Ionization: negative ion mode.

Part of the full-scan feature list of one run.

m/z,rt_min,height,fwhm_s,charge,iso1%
406.271,14.97,1.7e1,4,-,-
123.899,14.98,1.2e1,7,-,-
102.938,14.99,1.6e1,4,-,-
190.859,14.99,1.0e1,3,-,-
176.860,15.00,1.2e1,2,-,-
113.923,15.01,3.3e1,8,-,-
707.457,15.02,2.3e1,5,-,-
172.833,15.02,1.4e1,5,-,-
197.808,15.03,1.6e1,7,-,-
126.926,15.03,8.1e0,4,-,-
741.454,15.04,3.8e1,10,-,-
102.934,15.05,1.8e1,4,-,-
208.819,15.05,1.7e1,9,-,-
136.890,15.06,3.7e1,7,-,-
274.787,15.06,2.2e1,8,-,-
406.266,15.07,2.7e1,3,-,-
293.176,15.08,3.8e1,16,-,-
290.777,15.09,1.2e1,6,-,-
325.182,15.10,3.8e1,5,-,-
112.983,15.10,3.4e1,22,-,-
485.274,15.10,3.1e1,8,-,-
713.153,15.10,2.5e1,10,-,-
300.778,15.10,8.1e0,4,-,-
742.461,15.12,2.2e1,6,-,-
118.927,15.12,1.9e1,3,-,-
744.457,15.12,9.1e0,5,-,-
339.195,15.13,1.2e1,5,-,-
263.157,15.13,1.0e1,6,-,-
234.816,15.14,2.4e1,7,-,-
341.710,15.14,8.1e0,4,-,-
125.928,15.15,3.8e1,4,-,-
326.181,15.15,1.3e1,6,-,-
710.464,15.15,8.6e0,4,-,-
174.863,15.16,2.6e1,10,-,-
272.791,15.16,1.8e1,9,-,-
878.445,15.16,6.1e0,5,-,-
123.900,15.17,1.4e1,9,-,-
714.168,15.17,1.0e1,6,-,-
741.449,15.18,2.9e1,4,-,-
118.926,15.19,2.0e1,3,-,-
685.456,15.19,9.1e0,4,-,-
118.901,15.20,1.3e1,4,-,-
172.863,15.20,1.3e1,6,-,-
136.893,15.21,3.6e1,6,-,-
102.934,15.21,1.6e1,3,-,-
490.631,15.21,7.1e0,3,-,-
683.467,15.22,2.5e1,6,-,-
742.455,15.22,1.8e1,4,-,-
339.195,15.22,1.5e1,5,-,-
926.245,15.22,1.0e1,4,-,-
184.859,15.23,2.6e1,4,-,-
443.279,15.23,1.3e1,5,-,-
120.902,15.23,1.2e1,4,-,-
145.919,15.24,1.0e1,5,-,-
816.482,15.26,3.5e1,6,1,42
713.166,15.26,2.5e1,8,-,-
213.861,15.26,9.1e0,3,-,-
485.273,15.26,3.0e1,5,-,-
925.220,15.26,2.3e1,4,-,-
310.758,15.26,1.0e1,4,-,-
201.852,15.28,2.2e1,13,-,-
234.818,15.28,1.7e1,3,-,-
709.570,15.28,1.3e1,5,-,-
126.929,15.28,9.1e0,5,-,-
109.940,15.28,7.1e0,3,-,-
135.894,15.29,1.1e1,6,-,-
400.698,15.29,9.1e0,5,-,-
406.264,15.31,3.4e1,14,-,-
162.836,15.31,7.1e0,5,-,-
325.176,15.32,3.4e1,3,-,-
118.894,15.32,1.0e1,4,-,-
707.455,15.33,3.3e1,17,-,-
341.714,15.33,1.7e1,4,-,-
457.301,15.34,3.5e1,4,-,-
197.855,15.34,1.6e1,8,-,-
376.702,15.34,1.1e1,4,-,-
218.816,15.34,1.0e1,6,-,-
102.928,15.35,1.8e1,5,-,-
816.468,15.36,3.0e1,10,-,-
174.858,15.37,3.2e1,7,-,-
741.456,15.37,2.9e1,11,-,-
210.816,15.37,1.7e1,5,-,-
926.204,15.37,1.6e1,4,-,-
1078.313,15.37,5.1e0,4,-,-
201.858,15.37,1.7e1,6,-,-
293.172,15.38,3.9e1,7,-,-
310.747,15.38,2.0e1,3,-,-
184.863,15.38,1.4e1,4,-,-
486.269,15.38,1.0e1,4,-,-
306.749,15.38,9.1e0,5,-,-
457.309,15.40,3.6e1,9,-,-
234.818,15.41,1.9e1,5,-,-
135.895,15.41,1.9e1,21,-,-
817.479,15.42,2.4e1,6,-,-
755.495,15.42,9.1e0,6,-,-
831.428,15.42,8.1e0,4,-,-
847.515,15.42,6.1e0,4,-,-
421.226,15.42,1.6e1,5,-,-
484.592,15.42,9.1e0,5,-,-
118.924,15.43,3.7e1,8,-,-
406.256,15.43,2.8e1,4,-,-
101.930,15.44,4.0e1,43,-,-
325.179,15.45,3.3e1,3,-,-
451.312,15.46,1.1e1,3,-,-
274.785,15.47,3.3e1,4,-,-
292.767,15.48,1.0e1,6,-,-
214.853,15.48,1.0e1,5,-,-
102.936,15.49,2.0e1,13,-,-
176.856,15.49,1.8e1,6,-,-
141.921,15.49,1.6e1,8,-,-
118.899,15.49,1.2e1,7,-,-
126.927,15.50,1.2e1,6,-,-
683.454,15.52,2.4e1,5,-,-
263.162,15.52,1.8e1,6,-,-
201.850,15.53,2.4e1,4,-,-
114.933,15.53,3.8e1,54,-,-
118.923,15.53,2.6e1,6,-,-
669.488,15.53,8.1e0,3,-,-
742.445,15.54,2.6e1,5,-,-
599.387,15.54,1.2e1,6,-,-
713.175,15.55,3.2e1,5,-,-
407.253,15.55,1.2e1,2,-,-
711.498,15.55,9.6e0,4,-,-
176.856,15.58,1.2e1,3,-,-
273.782,15.58,1.1e1,7,-,-
627.432,15.59,2.4e1,7,-,-
284.790,15.59,1.0e1,4,-,-
113.928,15.59,3.6e1,4,-,-
816.476,15.59,3.4e1,4,-,-
217.854,15.59,1.5e1,5,-,-
141.927,15.62,9.3e0,2,-,-
397.217,15.62,8.1e0,3,-,-
381.276,15.63,3.2e1,3,-,-
741.447,15.63,3.0e1,5,-,-
184.860,15.63,2.2e1,11,-,-
406.265,15.64,2.5e1,4,-,-
383.690,15.64,1.3e1,7,-,-
374.696,15.64,1.3e1,6,-,-
451.305,15.64,1.3e1,3,-,-
308.744,15.64,2.6e1,5,-,-
299.774,15.64,2.4e1,5,-,-
708.445,15.64,1.9e1,8,-,-
145.924,15.64,1.2e1,4,-,-
136.892,15.65,3.9e1,6,-,-
118.926,15.65,2.4e1,4,-,-
172.862,15.65,1.1e1,3,-,-
383.320,15.65,8.1e0,4,-,-
162.836,15.65,7.7e0,4,-,-
274.785,15.66,3.0e1,4,-,-
705.416,15.66,1.0e1,5,-,-
292.768,15.67,1.0e1,6,-,-
925.241,15.68,2.0e1,5,-,-
183.853,15.69,1.3e1,11,-,-
123.904,15.69,1.1e1,6,-,-
276.778,15.69,1.1e1,3,-,-
387.700,15.69,9.8e0,4,-,-
201.848,15.70,2.1e1,4,-,-
408.662,15.70,1.3e1,3,-,-
160.842,15.71,7.1e0,6,-,-
173.872,15.72,8.1e0,3,-,-
201.853,15.73,2.5e1,5,-,-
274.783,15.73,2.2e1,3,-,-
210.820,15.74,1.5e1,3,-,-
137.010,15.74,1.0e1,5,-,-
627.420,15.75,1.2e1,4,-,-
276.788,15.75,2.0e1,4,-,-
925.208,15.76,2.5e1,4,-,-
476.179,15.76,1.2e1,8,-,-
709.497,15.77,1.7e1,4,-,-
406.258,15.79,2.7e1,3,-,-
198.857,15.79,1.7e1,10,-,-
299.248,15.79,1.2e1,3,-,-
816.480,15.80,3.0e1,4,-,-
201.849,15.81,2.9e1,4,-,-
132.895,15.81,9.1e0,5,-,-
234.816,15.82,3.3e1,12,-,-
263.164,15.82,2.1e1,5,-,-
210.820,15.82,1.3e1,4,-,-
145.923,15.82,1.1e1,6,-,-
195.812,15.82,1.0e1,6,-,-
403.141,15.82,1.0e1,6,-,-
713.491,15.82,6.1e0,4,-,-
255.229,15.83,1.9e1,6,-,-
359.142,15.83,1.3e1,3,-,-
160.917,15.83,8.1e0,3,-,-
613.374,15.84,3.0e1,7,-,-
683.448,15.84,2.9e1,9,-,-
357.158,15.85,3.6e1,3,-,-
410.268,15.85,1.1e1,5,-,-
406.675,15.85,9.1e0,4,-,-
118.897,15.86,1.0e1,5,-,-
120.899,15.86,9.1e0,9,-,-
308.748,15.86,2.3e1,7,-,-
708.415,15.86,1.0e1,3,-,-
136.891,15.87,3.6e1,7,-,-
406.266,15.87,2.9e1,5,-,-
713.170,15.87,2.6e1,9,-,-
222.841,15.88,1.7e1,4,-,-
407.258,15.88,1.5e1,11,-,-
407.249,15.89,1.2e1,4,-,-
495.339,15.89,1.1e1,5,-,-
325.181,15.90,3.9e1,14,-,-
263.163,15.92,2.7e1,7,-,-
326.179,15.92,8.1e0,7,-,-
637.126,15.94,1.2e1,7,-,-
742.452,15.94,1.0e1,4,-,-
114.930,15.95,2.2e1,21,-,-
481.314,15.95,1.9e1,3,-,-
681.422,15.95,1.4e1,3,-,-
926.193,15.96,2.1e1,6,-,-
214.861,15.96,7.1e0,5,-,-
683.455,15.97,2.7e1,2,-,-
276.781,15.97,1.3e1,6,-,-
925.209,15.97,2.9e1,9,-,-
206.815,15.97,6.1e0,4,-,-
184.866,15.98,2.2e1,4,-,-
627.401,15.98,1.9e1,5,-,-
135.896,15.98,1.6e1,8,-,-
306.750,15.98,1.5e1,4,-,-
102.933,15.99,2.4e1,5,-,-
162.836,15.99,2.0e1,3,-,-
201.851,16.00,3.3e1,3,-,-
499.353,16.00,2.7e1,5,-,-
272.787,16.00,1.6e1,3,-,-
197.860,16.00,1.0e1,4,-,-
136.891,16.01,3.5e1,7,-,-
817.517,16.01,1.5e1,3,-,-
141.924,16.01,1.1e1,5,-,-
475.313,16.01,1.1e1,4,-,-
198.860,16.02,1.6e1,3,-,-
681.401,16.02,9.1e0,4,-,-
174.861,16.02,1.3e1,4,-,-
217.845,16.02,1.0e1,3,-,-
114.934,16.03,2.5e1,21,-,-
235.816,16.03,1.3e1,5,-,-
710.529,16.03,8.1e0,5,-,-
167.864,16.04,1.1e1,5,-,-
234.814,16.05,3.5e1,5,-,-
160.843,16.05,1.7e1,6,-,-
183.855,16.05,1.5e1,9,-,-
525.384,16.05,1.0e1,4,-,-
926.215,16.06,1.8e1,4,-,-
409.262,16.07,2.0e1,5,-,-
208.824,16.07,1.4e1,7,-,-
216.847,16.08,3.5e1,4,-,-
136.888,16.08,3.1e1,5,-,-
725.422,16.08,2.2e1,5,-,-
118.928,16.08,1.8e1,8,-,-
714.165,16.08,1.7e1,5,-,-
325.179,16.08,3.5e1,15,-,-
195.807,16.08,2.7e1,9,-,-
656.486,16.08,1.5e1,3,-,-
406.264,16.10,3.6e1,16,-,-
713.161,16.10,2.7e1,7,-,-
425.358,16.10,1.4e1,4,-,-
102.935,16.11,1.7e1,4,-,-
465.311,16.12,1.9e1,7,-,-
141.918,16.12,7.1e0,8,-,-
201.856,16.13,3.3e1,7,-,-
274.787,16.13,1.9e1,7,-,-
123.901,16.13,9.1e0,7,-,-
741.183,16.13,7.1e0,4,-,-
903.671,16.13,6.1e0,5,-,-
272.791,16.13,1.4e1,4,-,-
749.391,16.13,9.1e0,4,-,-
144.920,16.14,3.5e1,12,-,-
655.493,16.14,3.4e1,8,1,44
197.806,16.14,2.4e1,4,-,-
118.900,16.14,1.4e1,4,-,-
468.317,16.16,1.7e1,5,-,-
451.321,16.17,2.1e1,2,-,-
395.241,16.18,8.8e0,5,-,-
102.942,16.19,1.7e1,5,-,-
433.327,16.19,1.5e1,7,-,-
692.528,16.19,4.1e0,4,-,-
408.666,16.19,1.0e1,5,-,-
201.851,16.20,2.7e1,6,-,-
656.482,16.21,1.3e1,5,-,-
178.841,16.21,1.0e1,3,-,-
185.860,16.21,8.4e0,4,-,-
513.382,16.22,9.1e0,3,-,-
815.478,16.23,3.6e1,12,-,-
216.848,16.23,2.6e1,5,-,-
198.859,16.23,1.6e1,12,-,-
817.484,16.23,1.5e1,6,-,-
145.924,16.23,1.3e1,3,-,-
573.431,16.24,3.0e1,7,-,-
485.277,16.24,2.8e1,11,-,-
210.812,16.24,5.1e0,3,-,-
213.864,16.24,6.1e0,6,-,-
358.715,16.25,5.1e0,2,-,-
234.816,16.26,4.0e1,15,-,-
218.819,16.27,2.4e1,12,-,-
125.926,16.28,2.7e1,7,-,-
308.745,16.28,1.4e1,6,-,-
208.815,16.28,9.1e0,5,-,-
811.355,16.28,7.1e0,4,-,-
467.311,16.29,3.0e1,10,-,-
216.852,16.29,2.4e1,6,-,-
686.484,16.29,1.7e1,8,-,-
169.874,16.29,9.1e0,5,-,-
715.418,16.30,4.1e0,4,-,-
233.154,16.30,1.2e1,5,-,-
789.201,16.30,9.1e0,6,-,-
902.658,16.31,1.9e1,4,-,-
453.329,16.32,2.9e1,5,-,-
783.433,16.32,1.1e1,5,-,-
162.836,16.33,3.0e1,5,-,-
201.850,16.33,2.6e1,3,-,-
467.297,16.33,2.4e1,3,-,-
574.414,16.33,2.1e1,5,-,-
465.330,16.33,2.1e1,4,-,-
926.215,16.33,2.0e1,5,-,-
451.320,16.34,1.7e1,4,-,-
709.563,16.34,9.2e0,6,-,-
144.922,16.35,3.5e1,18,-,-
325.174,16.35,2.6e1,7,-,-
763.571,16.35,7.1e0,4,-,-
495.332,16.36,3.3e1,3,-,-
201.855,16.36,2.8e1,6,-,-
925.221,16.36,2.7e1,6,-,-
425.358,16.36,2.1e1,5,-,-
197.806,16.37,3.4e1,15,-,-
195.807,16.37,2.8e1,12,-,-
597.387,16.37,1.8e1,5,-,-
789.425,16.37,8.1e0,4,-,-
125.925,16.38,3.4e1,13,-,-
481.318,16.38,1.8e1,4,-,-
585.378,16.38,1.0e1,4,-,-
145.927,16.38,1.0e1,7,-,-
154.947,16.38,7.6e0,6,-,-
583.376,16.38,7.1e0,5,-,-
234.815,16.39,3.8e1,6,-,-
293.173,16.39,2.8e1,10,-,-
160.842,16.39,2.3e1,9,-,-
805.601,16.39,1.8e1,7,-,-
713.170,16.40,3.2e1,30,-,-
218.824,16.40,2.4e1,7,-,-
691.509,16.40,1.5e1,7,-,-
705.456,16.40,8.7e0,5,-,-
790.179,16.41,4.1e0,6,-,-
467.313,16.41,3.2e1,4,-,-
118.901,16.41,8.0e0,5,-,-
691.539,16.42,1.9e1,6,-,-
325.180,16.43,2.8e1,7,-,-
184.860,16.44,2.9e1,4,-,-
218.821,16.44,2.5e1,9,-,-
202.854,16.44,1.2e1,3,-,-
698.491,16.44,5.1e0,4,-,-
902.649,16.45,2.5e1,5,-,-
757.399,16.46,3.4e1,5,1,53
711.411,16.46,3.3e1,3,-,-
657.396,16.46,1.1e1,4,-,-
141.916,16.46,7.1e0,4,-,-
125.894,16.46,5.3e0,4,-,-
160.838,16.47,2.9e1,12,-,-
136.895,16.48,3.2e1,5,-,-
614.449,16.48,2.2e1,9,-,-
627.432,16.48,1.0e1,3,-,-
256.088,16.48,7.1e0,3,-,-
481.323,16.49,2.5e1,8,-,-
162.834,16.49,2.3e1,9,-,-
153.868,16.50,6.1e0,6,-,-
613.449,16.51,3.9e1,7,-,-
509.347,16.51,2.4e1,4,-,-
164.838,16.51,1.8e1,4,-,-
202.858,16.51,8.7e0,6,-,-
293.173,16.52,3.3e1,14,-,-
201.855,16.52,3.0e1,7,-,-
182.989,16.52,1.7e1,4,-,-
236.812,16.52,1.3e1,4,-,-
102.934,16.52,1.0e1,5,-,-
915.622,16.52,8.1e0,6,-,-
118.900,16.52,1.2e1,3,-,-
485.282,16.53,3.8e1,7,-,-
925.214,16.53,3.2e1,9,-,-
145.924,16.53,7.1e0,3,-,-
120.994,16.54,2.9e1,5,-,-
669.456,16.55,3.5e1,5,-,-
806.610,16.55,1.6e1,6,-,-
395.246,16.55,1.4e1,4,-,-
101.932,16.56,3.8e1,9,-,-
805.628,16.56,2.0e1,4,-,-
670.444,16.56,1.4e1,6,-,-
713.173,16.57,3.0e1,11,-,-
325.177,16.57,2.7e1,8,-,-
132.865,16.57,9.7e0,5,-,-
264.168,16.57,8.1e0,6,-,-
667.497,16.57,1.6e1,3,-,-
216.848,16.57,1.5e1,5,-,-
160.916,16.57,7.1e0,4,-,-
222.835,16.58,1.1e1,6,-,-
465.327,16.59,2.9e1,8,-,-
132.992,16.59,6.1e0,4,-,-
926.192,16.61,2.3e1,4,-,-
699.498,16.61,1.6e1,4,-,-
263.159,16.63,2.5e1,4,-,-
125.930,16.63,1.5e1,5,-,-
815.468,16.63,9.1e0,3,-,-
201.851,16.64,2.3e1,7,-,-
